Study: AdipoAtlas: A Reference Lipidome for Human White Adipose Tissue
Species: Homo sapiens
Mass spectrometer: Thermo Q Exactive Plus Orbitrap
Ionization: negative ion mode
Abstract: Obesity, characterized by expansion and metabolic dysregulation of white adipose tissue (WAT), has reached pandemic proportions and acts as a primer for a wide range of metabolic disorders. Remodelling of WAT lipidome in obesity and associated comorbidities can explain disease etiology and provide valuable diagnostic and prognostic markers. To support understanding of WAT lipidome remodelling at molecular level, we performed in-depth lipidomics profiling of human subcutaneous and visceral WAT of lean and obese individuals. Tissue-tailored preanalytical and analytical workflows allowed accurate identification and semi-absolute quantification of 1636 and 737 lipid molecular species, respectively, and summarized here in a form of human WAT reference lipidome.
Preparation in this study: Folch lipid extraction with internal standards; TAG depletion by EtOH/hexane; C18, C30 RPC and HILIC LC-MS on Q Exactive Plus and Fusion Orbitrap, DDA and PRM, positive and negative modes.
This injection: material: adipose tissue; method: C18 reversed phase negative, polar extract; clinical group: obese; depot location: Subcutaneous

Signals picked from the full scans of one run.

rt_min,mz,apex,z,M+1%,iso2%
26.62,443.897,4.5e4,-,-,-
26.62,312.875,4.0e4,-,-,-
26.65,459.884,4.1e4,-,-,-
26.72,306.919,8.0e5,-,-,-
26.72,374.906,5.2e5,-,-,-
26.72,333.938,1.5e5,-,-,-
26.72,244.888,3.8e4,-,-,-
26.73,436.877,1.5e5,-,-,-
26.77,458.868,6.8e4,-,-,-
26.78,160.976,2.3e5,-,-,-
26.86,181.976,4.0e4,-,-,-
26.87,160.976,2.2e5,-,-,-
26.91,395.908,4.3e4,-,-,-
26.95,160.976,2.3e5,-,-,-
26.96,642.836,4.7e4,-,-,-
26.97,432.865,8.5e4,-,-,-
26.97,556.874,6.0e4,-,-,-
26.97,511.885,5.0e4,-,-,-
26.97,146.966,1.0e5,-,-,-
26.98,119.947,8.3e4,-,-,-
26.98,469.873,4.3e4,-,-,-
27.03,308.916,2.6e5,-,-,-
27.08,537.860,3.8e4,-,-,-
27.10,160.976,2.3e5,-,-,-
27.10,155.874,1.1e5,-,-,-
27.16,181.976,4.7e4,-,-,-
27.16,240.929,2.2e5,-,-,-
27.16,112.983,5.4e4,-,-,-
27.20,157.872,5.0e4,-,-,-
27.24,134.866,7.4e5,-,-,-
27.24,172.941,5.2e4,-,-,-
27.24,335.896,4.9e4,-,-,-
27.27,115.921,3.1e5,-,-,-
27.27,160.976,2.2e5,-,-,-
27.27,263.877,1.2e5,-,-,-
27.28,438.874,5.3e4,-,-,-
27.32,265.875,6.5e4,-,-,-
27.33,160.976,2.3e5,-,-,-
27.33,368.889,1.9e5,-,-,-
27.34,121.913,4.5e4,-,-,-
